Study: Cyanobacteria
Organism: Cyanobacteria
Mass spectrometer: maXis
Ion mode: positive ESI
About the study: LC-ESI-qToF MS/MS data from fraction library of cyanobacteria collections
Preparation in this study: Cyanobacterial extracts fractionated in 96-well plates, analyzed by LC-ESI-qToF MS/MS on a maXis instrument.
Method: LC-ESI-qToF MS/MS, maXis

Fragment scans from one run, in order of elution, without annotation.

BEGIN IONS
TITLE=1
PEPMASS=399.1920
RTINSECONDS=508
145.0959 41
147.1214 48
156.1358 50
159.1240 47
201.1660 38
231.0769 39
265.9926 37
283.2624 51
285.1302 56
291.2381 39
297.1808 39
312.2036 39
314.8181 38
318.0608 47
330.2639 52
339.3086 37
340.1228 59
341.8868 41
342.2180 47
381.3527 100
397.2043 40
397.3233 44
397.3551 49
END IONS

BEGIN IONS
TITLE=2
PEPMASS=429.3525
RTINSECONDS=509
95.0825 14
105.0693 14
123.1175 14
143.0850 14
147.1188 14
158.9632 23
159.1188 21
171.1151 21
175.1156 15
187.1508 20
199.1469 16
203.1379 14
205.1570 17
213.1777 14
226.9531 63
229.1627 16
233.2265 14
267.2173 15
282.1804 16
295.2437 16
303.2318 14
311.2910 21
317.2340 14
318.2485 14
327.2726 32
332.2556 14
383.3659 23
393.3463 24
408.2766 17
411.3579 100
412.3618 41
413.3751 26
414.3806 20
415.2643 14
427.2469 34
427.3344 14
END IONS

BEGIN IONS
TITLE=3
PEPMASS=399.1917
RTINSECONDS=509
128.1085 56
135.0821 66
143.0868 56
145.0934 80
158.9682 55
159.1138 75
179.1817 84
187.1480 70
200.0665 58
221.2253 59
229.0543 97
231.2159 66
241.1890 75
243.0718 67
257.0874 67
267.1880 61
272.1323 86
274.2605 62
283.2679 95
287.8549 61
311.2932 64
312.2957 95
321.2698 62
329.1470 69
329.3095 64
357.1585 72
361.6855 84
362.0944 56
379.3124 69
380.3945 55
381.3541 100
382.3454 73
396.3851 50
397.1905 62
397.2356 56
END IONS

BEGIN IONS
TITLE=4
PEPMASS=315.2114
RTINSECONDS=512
143.0869 60
143.9691 43
193.0970 51
203.9075 51
211.1286 52
213.1460 44
251.0895 47
253.1779 45
270.1763 48
271.1290 43
272.2114 57
273.2467 48
290.6949 45
298.9743 46
313.2020 100
END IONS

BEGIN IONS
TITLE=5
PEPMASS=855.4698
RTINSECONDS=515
123.0794 37
135.0011 44
166.0867 32
191.1080 30
226.9487 100
294.0052 33
300.9694 31
365.1033 37
381.8861 34
393.1960 31
425.1975 31
456.2845 33
481.4213 37
487.3648 31
498.9086 35
516.9775 31
532.2329 37
543.2437 31
582.8707 30
583.8896 31
600.3733 31
719.9069 44
723.3925 31
805.4405 41
806.4755 56
807.4613 31
819.5403 83
820.5656 59
821.4380 32
821.5448 82
822.5309 31
834.4651 31
841.2855 34
851.6203 48
852.4961 36
852.6276 51
END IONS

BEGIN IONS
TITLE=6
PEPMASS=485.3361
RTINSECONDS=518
116.0708 80
147.1187 66
155.0631 63
173.0808 71
194.0769 70
217.1035 78
224.1443 86
227.2626 80
260.8887 97
294.9443 68
353.2630 47
382.1428 100
387.2443 86
387.7105 83
404.3388 64
405.3659 61
443.2479 95
446.5219 64
448.1592 71
466.3814 80
482.4261 73
483.2658 58
483.5354 59
END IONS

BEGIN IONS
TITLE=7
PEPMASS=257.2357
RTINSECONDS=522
94.0067 22
97.1134 28
103.0762 100
109.0995 40
111.0789 21
117.0874 52
125.0983 20
131.1105 26
132.1128 43
135.1187 26
137.1347 43
139.1103 52
153.1267 45
160.1248 20
163.1455 59
167.1466 19
173.0996 24
173.1528 37
173.1729 21
174.1563 49
178.1684 19
185.1593 22
187.1709 26
195.1725 36
198.0116 20
198.1495 25
201.1840 25
214.1933 30
215.2005 27
215.2314 27
219.1986 36
221.1575 26
223.2281 23
237.2219 26
239.2370 21
251.1289 24
END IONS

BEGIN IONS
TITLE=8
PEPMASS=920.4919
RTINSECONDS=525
164.9196 43
200.9461 47
221.9781 45
226.9548 100
306.8993 44
329.1693 43
362.9325 46
375.9332 48
392.2628 49
440.3419 43
443.2239 57
444.1419 45
447.9034 42
500.3146 57
514.2359 45
516.5626 49
538.3026 44
543.2079 43
543.8853 44
570.4473 44
629.9632 45
683.4332 44
698.3198 48
737.2913 53
765.3110 43
785.4594 43
785.7438 56
809.4778 43
843.1877 52
856.5835 47
884.5730 56
885.5743 68
886.5482 43
907.5555 49
916.4169 62
916.5501 64
END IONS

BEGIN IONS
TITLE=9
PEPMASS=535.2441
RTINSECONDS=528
163.1428 21
208.0916 13
249.8605 12
311.2790 13
339.1761 12
352.8872 12
355.0887 12
361.1217 12
385.1756 12
396.3712 12
415.2966 11
417.2496 12
430.2434 12
433.2011 31
434.2440 20
435.2518 40
436.2081 11
447.2222 40
448.2288 15
452.2721 14
461.2317 13
462.2482 17
474.2405 19
489.3615 11
494.0966 15
497.3577 14
507.2760 72
508.1784 14
508.2813 21
525.3049 14
525.6196 11
532.0127 12
532.4420 20
533.1931 13
533.2534 100
533.3787 41
END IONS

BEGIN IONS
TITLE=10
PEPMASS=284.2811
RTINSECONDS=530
102.0918 34
134.9088 27
135.1192 39
135.9927 28
149.1656 39
151.1482 28
153.1266 24
164.1536 32
167.1735 26
191.1770 28
219.2143 36
259.8968 25
265.2530 31
268.2758 27
277.1686 30
282.2770 100
END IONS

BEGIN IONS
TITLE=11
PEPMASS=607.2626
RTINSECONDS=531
168.8605 9
173.0792 8
191.0532 9
335.1715 8
388.1775 8
419.2783 29
431.1906 8
432.1903 9
433.2957 10
434.2428 10
445.2198 8
445.7617 8
447.2115 13
448.2177 14
457.2293 8
460.2224 22
461.2280 27
462.2285 10
468.4333 8
476.3746 10
477.2698 8
490.2627 10
499.2439 18
500.2473 8
506.2299 10
507.6991 9
517.2580 12
519.2322 18
531.5590 9
533.2527 100
534.2552 52
535.2712 63
536.2753 29
537.2847 17
589.2872 10
593.4651 10
END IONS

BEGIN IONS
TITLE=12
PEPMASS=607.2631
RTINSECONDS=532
419.2772 6
446.2090 7
447.2185 10
460.2230 18
461.2314 21
462.2381 9
463.2383 5
473.2338 5
489.2651 8
490.2652 5
499.2401 4
505.2219 6
506.2288 8
506.2659 5
507.2376 5
517.2577 6
519.2410 10
521.2466 5
533.2548 100
534.2586 47
535.2685 78
536.2734 30
537.2775 6
561.2486 4
578.2599 6
579.2929 4
END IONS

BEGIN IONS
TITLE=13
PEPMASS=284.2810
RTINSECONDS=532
74.9245 69
93.0694 78
111.0789 74
112.0711 63
120.0300 66
131.1129 100
139.1486 53
142.1198 69
144.1412 60
197.1166 56
201.1831 51
207.2088 66
210.8687 53
233.2056 69
240.2324 63
265.2485 54
267.1560 56
END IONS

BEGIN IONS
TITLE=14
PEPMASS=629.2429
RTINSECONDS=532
127.0343 5
135.1194 5
142.9347 5
201.9771 5
210.1382 5
237.9338 5
291.8805 5
308.2885 5
329.8484 5
335.1427 6
337.2518 5
390.0609 6
435.1374 6
447.9287 5
455.2236 4
492.8881 5
501.3305 6
503.3640 5
510.1951 6
511.2035 4
511.2567 4
535.4944 5
538.1526 6
538.2195 5
539.2407 100
540.2475 45
541.7803 5
572.4929 5
594.5087 7
600.1799 4
608.4474 6
610.4028 5
617.2116 6
626.4436 6
626.4816 5
627.3716 7
END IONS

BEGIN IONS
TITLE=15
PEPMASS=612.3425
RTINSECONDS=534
135.1147 8
146.9766 8
230.1190 9
273.1645 8
289.1837 8
337.2845 8
414.7217 8
419.2755 66
420.2829 22
432.1865 13
448.2224 19
450.2353 8
461.2241 10
462.2274 13
466.4115 11
468.3217 9
476.2490 9
482.2468 12
499.2414 61
500.2492 12
521.2479 8
530.4634 8
534.2574 17
535.2606 30
536.2646 19
537.2735 28
538.2803 8
539.2678 10
550.2473 10
551.2575 10
568.4836 9
571.4006 27
572.4026 20
608.2898 38
609.2956 100
610.2952 33
END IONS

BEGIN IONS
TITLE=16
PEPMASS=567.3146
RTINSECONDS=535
147.9988 15
161.1361 16
164.9936 14
170.0808 15
175.1372 14
179.9765 17
189.0971 17
199.1445 14
226.9487 23
235.2368 14
329.0768 13
362.2690 13
362.9276 22
363.8691 13
369.3498 20
375.2479 100
376.2531 22
394.2352 14
397.2320 17
422.3860 14
430.9102 14
430.9543 13
437.2126 18
443.0852 18
455.2140 66
456.2165 15
457.2176 16
462.3629 30
465.8441 14
481.2824 15
493.9425 13
534.2692 15
561.1923 13
564.4768 28
565.2802 30
565.4737 18
END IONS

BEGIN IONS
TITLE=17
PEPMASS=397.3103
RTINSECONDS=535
121.1028 75
137.1369 70
178.9608 66
189.1650 54
239.1907 73
259.2524 100
271.1529 96
281.1019 89
311.3145 75
313.2029 68
344.3787 68
357.1472 70
376.1644 77
394.2233 80
394.4446 63
394.9270 89
395.2147 84
395.2474 77
395.3305 93
END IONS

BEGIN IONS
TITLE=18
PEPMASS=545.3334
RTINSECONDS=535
121.0664 18
124.9980 17
126.0067 10
147.0814 10
161.1184 8
169.0277 10
199.0686 8
200.1033 10
209.1189 11
210.1264 8
237.1545 9
247.2129 11
269.1762 9
305.2140 7
306.8676 7
307.0940 100
308.0963 17
317.2485 9
341.8278 9
392.8534 8
409.2040 8
420.2270 10
425.3952 7
426.4055 7
433.2345 27
434.2409 31
476.2487 10
504.2255 9
505.2315 7
511.3017 9
519.3112 9
542.3291 7
543.3048 10
543.3512 8
543.3973 7
543.4950 8
END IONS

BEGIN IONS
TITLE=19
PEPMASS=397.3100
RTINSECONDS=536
107.0863 45
115.9575 38
121.1028 48
147.1146 56
201.0080 59
201.1632 78
213.1286 39
222.1114 36
241.0410 44
283.2983 38
295.1881 36
310.3147 37
311.2759 44
313.1642 36
313.7244 38
321.2345 44
329.2304 48
335.2263 36
349.8810 43
357.1483 100
379.3206 42
380.3522 48
381.2998 39
388.7503 40
389.2998 56
395.2147 88
395.2442 53
395.3721 68
END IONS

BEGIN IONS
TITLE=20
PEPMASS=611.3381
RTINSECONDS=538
99.0765 22
143.0703 27
144.0814 29
183.1249 26
226.9474 40
227.1671 25
227.2001 26
243.9479 34
257.1197 25
292.2205 22
294.2447 23
302.2765 23
362.9278 25
404.9201 24
419.2755 44
420.2776 22
429.2336 24
431.0372 23
472.9108 28
499.2515 100
500.2561 22
506.2522 29
534.2498 38
536.2911 29
545.3147 26
546.4454 36
546.9293 28
547.3063 23
574.4276 26
607.2927 53
607.4512 40
608.2906 41
608.6682 28
609.2902 36
609.3788 39
609.4300 26
END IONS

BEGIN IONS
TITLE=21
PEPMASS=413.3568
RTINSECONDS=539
47.0000 18
96.0906 16
105.0708 32
124.1153 16
133.0992 26
134.1082 17
144.1054 15
147.1201 16
159.1178 52
160.1211 15
161.1346 34
165.0348 15
165.1626 17
171.1165 20
173.1328 18
175.1492 16
185.1385 20
188.1567 17
191.1404 15
199.1540 24
200.1562 34
201.1615 41
205.1658 28
219.1764 33
231.1745 15
269.2270 16
278.9843 15
315.3166 17
327.3163 16
341.3135 15
343.7333 18
354.3215 17
371.2178 18
395.3668 100
396.3667 56
408.0421 16
END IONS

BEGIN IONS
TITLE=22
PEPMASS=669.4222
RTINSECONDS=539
120.0454 61
153.0727 43
182.8987 46
225.1024 58
244.1658 51
289.1638 43
310.1364 53
311.2992 64
316.9797 44
320.2441 42
328.3035 51
342.9662 51
350.3023 46
364.2267 52
375.2624 56
377.0610 57
378.4108 42
416.7997 43
430.9261 49
432.2491 47
487.1599 44
531.3077 53
560.2697 48
570.4999 73
585.2292 44
589.3336 100
591.4850 81
598.4166 45
603.4756 53
610.2901 51
613.4356 44
614.8707 44
662.8255 54
664.8380 44
665.4642 43
665.8441 52
END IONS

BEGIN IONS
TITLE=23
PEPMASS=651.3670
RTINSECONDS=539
151.1460 7
158.9620 7
164.1004 7
170.1148 7
177.1315 6
184.0983 9
185.0554 7
203.0508 6
237.2223 7
260.2374 8
285.0936 8
297.2533 10
325.0591 8
332.2094 7
393.2447 7
395.2639 6
430.9178 7
454.3666 7
506.2706 7
507.2652 7
529.3599 7
537.2922 7
563.2270 7
564.2737 9
566.2671 7
574.4282 9
575.4970 7
583.8290 7
613.3271 7
615.4237 100
616.4321 38
617.4339 10
631.6830 10
638.8859 8
639.4896 7
649.3906 10
END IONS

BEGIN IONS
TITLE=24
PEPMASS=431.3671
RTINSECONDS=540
93.0673 10
109.1043 10
110.1100 11
117.0703 9
149.1276 8
153.1638 11
158.9624 9
159.0640 11
161.1322 8
169.1014 11
173.1338 14
178.1633 9
179.1821 10
185.1339 18
199.1420 10
203.2576 10
205.1632 10
215.1773 9
223.1302 10
226.9532 21
228.9555 9
243.2121 11
255.2103 11
256.2241 9
261.2625 9
287.2751 11
307.0390 9
316.2715 12
353.3183 12
372.3728 9
395.3679 58
397.2446 12
397.3795 11
413.3760 100
414.3799 28
429.3089 8
END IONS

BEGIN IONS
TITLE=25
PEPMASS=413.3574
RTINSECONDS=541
57.9697 5
105.0696 8
106.0757 4
108.0918 4
111.0854 4
121.1016 6
123.1159 7
125.1328 5
133.1054 7
151.1084 5
159.1172 19
160.1156 4
161.1309 5
163.1129 4
173.1360 6
177.1263 12
185.1349 7
187.1420 5
199.1505 5
201.1630 7
219.1759 10
231.1718 11
232.1813 6
241.1929 7
245.1924 5
255.2115 6
261.2609 7
283.2386 7
287.2712 5
328.3109 5
353.3222 5
367.2373 4
394.4036 5
395.3684 100
396.3726 27
411.3112 6
END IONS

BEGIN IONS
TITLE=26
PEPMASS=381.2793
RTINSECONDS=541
90.9754 44
109.1018 100
127.1114 59
129.0318 52
142.9397 56
160.1351 58
239.2403 48
295.1916 47
315.1967 46
318.6757 67
319.1946 46
322.2489 52
323.1855 53
365.3426 42
378.2949 78
379.1896 46
END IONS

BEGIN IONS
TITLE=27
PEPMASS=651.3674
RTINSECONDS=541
139.0807 8
153.0925 8
158.9662 16
170.9859 8
226.9524 11
255.1614 7
256.2147 10
287.1974 8
339.2213 8
345.0408 9
375.2780 7
377.3008 8
380.3724 8
388.6687 10
395.3605 9
424.3501 7
431.3065 8
447.8998 8
502.2311 8
520.2288 7
526.2285 8
544.3084 11
565.2410 24
566.2464 14
567.2442 7
601.3610 9
615.2857 8
615.4227 100
616.2882 9
616.4238 67
617.4392 14
618.4490 8
624.8397 9
630.6185 7
641.7768 10
649.3359 8
END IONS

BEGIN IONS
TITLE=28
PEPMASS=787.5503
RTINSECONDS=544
135.0964 62
149.0930 61
158.9660 64
214.0917 74
216.9269 68
227.0025 85
232.0950 70
250.9573 61
317.1677 71
332.8119 61
342.1709 80
359.1365 77
367.2220 61
373.1953 100
376.2424 67
378.8990 61
381.3045 76
388.8609 74
416.1664 64
427.2528 70
429.2384 79
431.1866 71
434.3246 62
451.3769 65
479.8612 58
484.3006 59
488.0611 62
495.2979 64
511.1949 61
532.8779 68
597.3318 64
609.4500 67
609.9119 80
651.4980 59
661.4254 64
757.5690 64
END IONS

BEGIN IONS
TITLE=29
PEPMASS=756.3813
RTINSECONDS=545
151.1119 12
192.1376 10
194.1546 14
197.1086 9
199.1093 15
229.1184 10
235.0544 9
239.0406 11
254.1611 10
294.1703 15
328.2787 10
333.3351 9
354.2420 16
362.1563 9
365.2495 9
382.1873 10
390.2199 24
408.2958 10
417.2595 10
420.9955 9
427.2047 9
447.2348 9
454.3544 10
471.2472 10
479.1991 10
483.3120 9
523.2983 23
552.9788 10
572.2925 13
656.3940 14
690.3191 12
717.3387 12
738.4066 100
739.4168 35
740.4035 37
741.4112 24
END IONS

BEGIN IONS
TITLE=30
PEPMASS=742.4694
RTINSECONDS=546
129.9876 31
181.1242 32
190.0648 38
200.9492 32
202.0991 27
204.0843 41
226.9538 80
243.1130 38
252.1505 26
265.9608 33
313.2566 32
315.1615 40
345.2407 29
356.0584 35
372.2043 30
381.2985 100
382.3157 40
383.0749 32
422.1313 38
430.2163 27
444.3105 29
468.9000 26
580.4686 32
581.4520 29
583.4115 30
605.3698 27
608.8806 35
609.0771 27
665.5882 29
671.3405 29
697.2539 30
724.0275 29
726.5196 32
739.2825 38
739.4810 32
740.4788 27
END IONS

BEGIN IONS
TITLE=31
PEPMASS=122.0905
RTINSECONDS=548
80.1048 35
96.0788 34
105.0716 39
105.9567 31
106.0640 33
107.0752 100
108.0761 35
120.0802 31
END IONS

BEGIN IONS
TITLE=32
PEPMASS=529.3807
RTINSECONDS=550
97.0978 65
144.1030 97
165.0910 72
166.0923 85
169.1069 62
226.9499 77
242.2447 63
266.9642 63
285.1238 67
305.1727 80
309.1418 90
413.1997 70
424.3867 65
461.4055 100
463.3012 88
495.3374 68
508.5169 42
510.2635 58
526.2891 73
526.3861 73
526.4374 83
526.8211 63
527.1605 52
527.4497 45
END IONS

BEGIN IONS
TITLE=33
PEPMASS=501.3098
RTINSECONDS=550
93.0737 9
121.0631 16
148.0814 10
158.9649 7
165.0914 20
175.1138 9
179.0356 9
182.0733 10
202.9541 9
209.0838 12
226.9458 18
228.9601 10
252.2007 12
263.0667 100
264.0715 25
265.1594 9
292.2412 13
353.2322 9
362.9233 8
376.7866 8
389.2131 50
390.2021 19
398.3797 8
401.3711 19
402.3745 7
418.3572 8
419.3848 20
445.1198 8
449.7756 8
458.1346 9
463.2241 9
463.4126 8
480.1225 12
483.4160 8
498.3150 10
END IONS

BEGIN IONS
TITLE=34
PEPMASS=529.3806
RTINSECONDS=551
106.0715 42
132.0901 56
135.1218 41
143.0848 55
158.0567 51
189.0482 42
215.1675 59
243.9420 47
270.9754 49
307.0216 59
321.1351 48
328.2387 46
355.3412 49
363.2551 52
377.1113 41
390.7231 62
397.3160 41
403.3204 53
419.2289 72
430.2407 53
433.3214 53
453.2941 56
455.7421 45
496.2592 45
496.3257 56
508.6063 41
508.7409 73
511.5817 42
526.3064 100
526.3615 38
526.4310 32
526.5192 53
527.2812 28
527.4328 71
527.5302 54
END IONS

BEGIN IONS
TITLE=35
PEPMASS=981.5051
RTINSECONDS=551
157.0475 39
158.9672 34
187.1485 34
226.9523 49
242.1921 38
301.1776 46
303.9955 39
305.0025 50
313.2810 62
334.2510 54
347.0953 39
362.9252 41
367.1456 35
381.3121 34
382.8486 38
386.0131 35
509.2303 40
527.0275 38
543.2872 37
577.1645 45
608.3154 37
617.3506 40
668.2908 35
675.3375 34
679.3286 83
679.4078 37
680.3152 100
681.3300 94
723.0364 36
728.8970 47
758.2700 34
776.7834 36
819.4681 44
942.4538 36
964.5140 36
978.6881 38
END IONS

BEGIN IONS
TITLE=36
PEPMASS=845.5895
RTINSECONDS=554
105.0715 39
143.1465 45
145.9627 40
158.9624 35
226.9490 100
261.2527 31
262.3184 36
272.0441 30
288.9199 30
304.9048 35
331.2159 62
355.1945 38
358.2502 31
384.3098 40
406.9610 29
409.2888 32
411.3124 29
430.9153 42
440.3585 47
466.3170 36
481.4181 34
574.8808 33
600.5502 40
603.5533 30
618.3095 40
623.3026 32
641.1508 30
675.9412 32
710.0802 40
712.3942 34
771.7545 48
795.2498 30
830.4707 30
843.4039 32
843.4771 31
843.5458 33
END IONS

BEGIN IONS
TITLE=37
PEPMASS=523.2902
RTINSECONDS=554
142.9387 73
144.9347 16
146.9816 8
147.0900 8
168.9279 8
216.0760 8
247.1974 8
256.2684 11
263.1377 10
271.3159 17
321.1786 9
327.1971 8
331.2195 34
332.2271 23
377.1804 13
393.1908 8
401.0052 11
411.1912 42
412.1920 7
412.2614 8
438.3646 9
452.2349 8
455.2734 8
479.2635 7
491.4515 7
502.4221 8
506.6553 9
508.5025 7
520.4432 10
520.4822 8
520.5140 9
521.3218 100
END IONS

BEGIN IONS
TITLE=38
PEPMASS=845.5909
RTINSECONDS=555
158.9610 40
226.9520 70
258.0717 34
280.2387 34
284.9154 36
288.9166 37
292.1595 43
301.1463 41
306.8924 41
315.1999 40
331.2233 36
341.2141 35
346.2169 36
361.2739 33
373.0988 35
385.1883 35
386.2826 38
401.3025 33
412.2730 34
421.2561 41
497.3026 38
514.3036 36
576.8773 43
585.4311 46
599.0202 37
633.4496 37
687.8313 34
711.2742 36
712.2618 35
787.4240 36
807.9839 45
822.9183 40
826.2499 36
840.8030 37
843.5007 100
843.9860 37
END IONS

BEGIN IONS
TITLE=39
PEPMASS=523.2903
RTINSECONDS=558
120.9664 10
121.0768 12
142.9363 28
146.9792 9
147.1192 10
184.1713 10
188.1026 11
212.2061 11
245.0685 14
254.2879 10
299.3225 10
300.9670 9
309.2364 10
320.8785 11
331.2232 47
332.2261 27
341.8764 10
357.3473 9
376.6825 10
390.2552 9
411.1909 100
412.1999 18
437.8029 11
443.3081 12
445.3679 10
455.2835 9
457.1452 9
466.2833 10
479.2075 11
488.3336 10
497.7722 10
510.6100 9
519.7795 10
520.4557 11
521.3205 62
521.3746 13
END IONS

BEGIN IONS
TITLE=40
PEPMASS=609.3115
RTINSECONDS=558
107.0844 70
128.9978 78
132.0810 59
156.0789 95
179.1449 61
194.1802 81
211.0278 64
226.9575 75
249.9368 66
262.1480 64
301.0844 85
303.0906 61
311.2976 63
329.1805 75
339.0453 68
341.1923 93
351.3461 63
392.2195 73
404.9127 63
419.2167 68
420.3156 78
421.2419 78
430.4224 78
466.2274 90
477.2491 61
507.2706 63
535.2187 64
545.3063 92
546.3088 61
553.2732 63
556.4609 86
593.6022 68
606.4376 70
606.4764 68
607.2909 100
607.3946 68
END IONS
